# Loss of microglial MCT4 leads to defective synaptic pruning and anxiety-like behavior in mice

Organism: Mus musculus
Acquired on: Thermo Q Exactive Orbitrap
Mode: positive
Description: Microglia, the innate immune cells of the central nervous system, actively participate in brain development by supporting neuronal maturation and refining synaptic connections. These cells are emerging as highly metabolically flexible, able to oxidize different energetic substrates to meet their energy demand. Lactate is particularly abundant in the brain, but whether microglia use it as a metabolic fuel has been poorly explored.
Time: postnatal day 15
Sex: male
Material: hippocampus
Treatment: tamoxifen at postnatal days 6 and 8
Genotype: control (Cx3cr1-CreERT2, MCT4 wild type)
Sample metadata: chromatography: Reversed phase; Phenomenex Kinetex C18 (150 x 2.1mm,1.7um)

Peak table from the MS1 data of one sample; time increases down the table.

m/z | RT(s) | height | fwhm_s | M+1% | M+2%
291.907 | 46 | 2.9e5 | 6 | - | -
104.964 | 46 | 2.8e5 | 8 | - | -
110.016 | 46 | 1.6e5 | 5 | - | -
110.017 | 46 | 1.5e5 | 6 | - | -
232.961 | 46 | 1.3e5 | 6 | - | -
154.984 | 46 | 1.2e5 | 9 | - | -
223.523 | 46 | 1.2e5 | 11 | - | -
332.933 | 46 | 1.1e5 | 4 | - | -
176.499 | 46 | 1.0e5 | 8 | - | -
231.029 | 46 | 1.0e5 | 8 | - | -
448.979 | 46 | 9.2e4 | 11 | - | -
99.514 | 46 | 6.3e4 | 3 | - | -
90.009 | 46 | 2.1e5 | 5 | - | -
140.996 | 46 | 1.4e5 | 7 | - | -
162.034 | 46 | 1.3e5 | 4 | - | -
102.030 | 46 | 1.1e5 | 9 | - | -
500.951 | 46 | 1.1e5 | 6 | - | -
331.915 | 46 | 1.1e5 | 10 | - | -
183.986 | 46 | 9.2e4 | 3 | - | -
98.036 | 46 | 9.0e4 | 4 | - | -
267.989 | 46 | 8.5e4 | 8 | - | -
222.023 | 46 | 8.2e4 | 8 | - | -
190.029 | 46 | 8.0e4 | 5 | - | -
242.536 | 46 | 6.8e4 | 6 | - | -
134.997 | 46 | 6.6e4 | 3 | - | -
253.973 | 46 | 5.6e4 | 3 | - | -
272.969 | 46 | 5.6e4 | 10 | - | -
182.029 | 47 | 2.0e5 | 5 | - | -
95.031 | 47 | 1.6e5 | 6 | - | -
128.983 | 47 | 1.1e5 | 5 | - | -
106.520 | 47 | 7.7e4 | 4 | - | -
182.979 | 47 | 6.2e4 | 5 | - | -
484.978 | 47 | 5.7e4 | 4 | - | -
230.009 | 47 | 1.5e5 | 13 | - | -
98.509 | 47 | 1.2e5 | 9 | - | -
126.987 | 47 | 1.8e5 | 46 | - | -
111.023 | 47 | 6.6e4 | 7 | - | -
110.025 | 47 | 5.7e4 | 3 | - | -
229.975 | 48 | 4.8e5 | 8 | - | -
214.003 | 48 | 2.8e5 | 5 | - | -
444.001 | 48 | 2.6e5 | 6 | - | -
214.518 | 48 | 1.8e5 | 8 | - | -
428.028 | 48 | 1.3e5 | 6 | - | -
222.504 | 49 | 2.7e5 | 15 | - | -
288.942 | 49 | 1.6e5 | 9 | - | -
168.013 | 49 | 1.5e5 | 12 | - | -
243.017 | 49 | 1.4e5 | 7 | - | -
346.038 | 49 | 8.6e4 | 3 | - | -
116.510 | 49 | 7.0e4 | 7 | - | -
134.523 | 49 | 6.2e4 | 4 | - | -
212.043 | 49 | 5.3e4 | 4 | - | -
143.071 | 49 | 5.3e4 | 6 | - | -
172.977 | 49 | 6.3e5 | 12 | - | -
352.055 | 49 | 1.1e5 | 4 | - | -
182.528 | 49 | 9.5e4 | 3 | - | -
173.523 | 49 | 1.9e5 | 4 | - | -
308.109 | 49 | 1.1e5 | 2 | - | -
177.007 | 49 | 8.3e4 | 4 | - | -
233.059 | 49 | 8.2e4 | 3 | - | -
76.021 | 49 | 6.3e4 | 2 | - | -
127.039 | 49 | 5.3e4 | 15 | - | -
613.160 | 49 | 5.3e4 | 3 | - | -
123.051 | 50 | 1.6e5 | 3 | - | -
136.005 | 50 | 1.3e5 | 5 | - | -
213.019 | 50 | 5.1e5 | 3 | - | -
135.003 | 50 | 4.9e5 | 9 | - | -
327.952 | 50 | 3.8e5 | 9 | - | -
133.032 | 50 | 3.3e5 | 2 | - | -
123.060 | 50 | 2.5e5 | 3 | - | -
149.033 | 50 | 1.6e5 | 2 | - | -
281.528 | 50 | 1.3e5 | 7 | - | -
260.008 | 50 | 1.2e5 | 9 | - | -
156.518 | 50 | 1.2e5 | 3 | - | -
181.006 | 50 | 1.1e5 | 3 | - | -
295.066 | 50 | 1.0e5 | 3 | - | -
250.488 | 50 | 9.5e4 | 1 | - | -
269.006 | 50 | 9.4e4 | 4 | - | -
137.525 | 50 | 9.1e4 | 3 | - | -
578.022 | 50 | 8.7e4 | 5 | - | -
187.985 | 50 | 7.5e4 | 4 | - | -
70.029 | 50 | 7.0e4 | 2 | - | -
656.138 | 50 | 7.0e4 | 3 | - | -
125.516 | 50 | 6.8e4 | 3 | - | -
166.991 | 50 | 6.5e4 | 1 | - | -
228.493 | 50 | 6.3e4 | 3 | - | -
228.991 | 50 | 5.7e4 | 5 | - | -
562.050 | 50 | 5.7e4 | 2 | - | -
220.019 | 50 | 6.6e5 | 4 | - | -
195.029 | 50 | 6.4e5 | 2 | 13 | -
115.029 | 50 | 6.1e5 | 4 | - | -
405.023 | 50 | 6.1e5 | 2 | 15 | -
185.985 | 50 | 5.2e5 | 5 | - | -
211.039 | 50 | 4.6e5 | 4 | - | -
389.050 | 50 | 3.5e5 | 2 | - | -
203.996 | 50 | 3.2e5 | 3 | - | -
106.023 | 50 | 2.6e5 | 4 | - | -
170.013 | 50 | 2.5e5 | 10 | - | -
373.086 | 50 | 2.5e5 | 2 | - | -
216.018 | 50 | 2.3e5 | 9 | - | -
320.007 | 50 | 2.2e5 | 2 | - | -
225.016 | 50 | 2.2e5 | 9 | - | -
174.992 | 50 | 2.0e5 | 9 | - | -
152.521 | 50 | 1.9e5 | 2 | - | -
218.024 | 50 | 1.8e5 | 3 | - | -
297.962 | 50 | 1.7e5 | 5 | - | -
188.023 | 50 | 1.6e5 | 4 | - | -
114.009 | 50 | 1.6e5 | 3 | - | -
174.034 | 50 | 1.5e5 | 8 | - | -
152.002 | 50 | 1.4e5 | 9 | - | -
296.056 | 50 | 1.4e5 | 4 | - | -
304.034 | 50 | 1.3e5 | 2 | - | -
353.006 | 50 | 1.3e5 | 3 | - | -
254.045 | 50 | 1.2e5 | 5 | - | -
290.045 | 50 | 1.2e5 | 2 | - | -
220.507 | 50 | 1.2e5 | 7 | - | -
199.017 | 50 | 1.2e5 | 9 | - | -
312.027 | 50 | 1.1e5 | 3 | - | -
427.005 | 50 | 1.1e5 | 2 | - | -
230.983 | 50 | 1.1e5 | 6 | - | -
231.990 | 50 | 1.1e5 | 9 | - | -
318.999 | 50 | 1.1e5 | 2 | - | -
275.980 | 50 | 1.0e5 | 3 | - | -
232.013 | 50 | 1.0e5 | 9 | - | -
174.024 | 50 | 1.0e5 | 2 | - | -
242.502 | 50 | 9.6e4 | 2 | - | -
341.989 | 50 | 8.8e4 | 2 | - | -
326.016 | 50 | 8.5e4 | 4 | - | -
173.001 | 50 | 8.4e4 | 6 | - | -
193.002 | 50 | 8.4e4 | 5 | - | -
274.972 | 50 | 8.1e4 | 5 | - | -
301.034 | 50 | 8.0e4 | 2 | - | -
233.982 | 50 | 7.9e4 | 1 | - | -
503.000 | 50 | 7.8e4 | 2 | - | -
395.067 | 50 | 7.5e4 | 2 | - | -
284.134 | 50 | 7.4e4 | 5 | - | -
487.027 | 50 | 6.8e4 | 2 | - | -
238.000 | 50 | 5.4e4 | 3 | - | -
208.999 | 50 | 5.3e4 | 2 | - | -
157.086 | 50 | 4.4e4 | 3 | - | -
153.041 | 51 | 2.7e5 | 3 | - | -
190.003 | 51 | 8.3e4 | 5 | - | -
113.035 | 51 | 2.4e5 | 4 | - | -
215.016 | 51 | 2.1e5 | 11 | - | -
349.118 | 51 | 1.6e5 | 5 | - | -
205.029 | 51 | 1.4e5 | 2 | - | -
103.521 | 51 | 1.3e5 | 3 | - | -
130.526 | 51 | 1.3e5 | 3 | - | -
190.964 | 51 | 1.0e5 | 6 | - | -
245.077 | 51 | 1.0e5 | 4 | - | -
183.042 | 51 | 9.2e4 | 3 | - | -
113.960 | 51 | 9.2e4 | 6 | - | -
156.024 | 51 | 8.8e4 | 5 | - | -
164.991 | 51 | 8.2e4 | 8 | - | -
233.113 | 51 | 6.5e4 | 3 | - | -
183.085 | 51 | 1.8e5 | 6 | - | -
268.104 | 51 | 1.4e5 | 2 | - | -
248.149 | 51 | 1.4e5 | 2 | - | -
94.515 | 51 | 5.6e4 | 3 | - | -
115.964 | 52 | 1.7e5 | 5 | - | -
212.053 | 52 | 7.9e4 | 6 | - | -
229.032 | 52 | 6.3e4 | 7 | - | -
157.021 | 52 | 5.8e4 | 8 | - | -
259.550 | 52 | 5.5e4 | 4 | - | -
332.933 | 52 | 4.7e4 | 7 | - | -
393.018 | 52 | 4.3e4 | 5 | - | -
85.029 | 52 | 4.0e4 | 9 | - | -
190.071 | 52 | 8.6e4 | 6 | - | -
307.044 | 53 | 1.7e5 | 8 | - | -
90.529 | 53 | 6.3e4 | 5 | - | -
243.027 | 53 | 3.7e4 | 4 | - | -
98.995 | 53 | 5.0e4 | 17 | - | -
88.525 | 53 | 3.6e4 | 3 | - | -
90.008 | 54 | 2.2e5 | 3 | - | -
136.048 | 54 | 1.7e5 | 9 | - | -
287.980 | 54 | 1.3e5 | 12 | - | -
234.928 | 54 | 4.3e4 | 4 | - | -
157.086 | 54 | 4.0e4 | 3 | - | -
165.983 | 54 | 3.4e4 | 1 | - | -
154.059 | 54 | 2.2e5 | 9 | - | -
85.076 | 54 | 1.5e5 | 3 | - | -
147.044 | 54 | 8.4e4 | 6 | - | -
219.988 | 54 | 4.3e4 | 6 | - | -
437.134 | 54 | 4.1e4 | 4 | - | -
201.991 | 54 | 3.8e4 | 2 | - | -
329.969 | 54 | 3.7e4 | 3 | - | -
119.049 | 55 | 1.0e5 | 6 | - | -
136.076 | 55 | 5.3e5 | 6 | 9 | -
165.055 | 55 | 3.6e5 | 6 | - | -
123.044 | 55 | 2.3e5 | 6 | - | -
110.016 | 55 | 1.5e5 | 6 | - | -
170.033 | 55 | 5.9e4 | 6 | - | -
196.009 | 55 | 5.3e4 | 8 | - | -
236.972 | 55 | 4.6e4 | 6 | - | -
172.019 | 55 | 4.4e4 | 2 | - | -
130.982 | 55 | 4.4e4 | 3 | - | -
209.974 | 55 | 3.9e4 | 2 | - | -
125.096 | 56 | 3.4e4 | 6 | - | -
115.964 | 56 | 2.4e5 | 4 | - | -
77.043 | 56 | 3.9e4 | 8 | - | -
189.018 | 56 | 9.8e4 | 4 | - | -
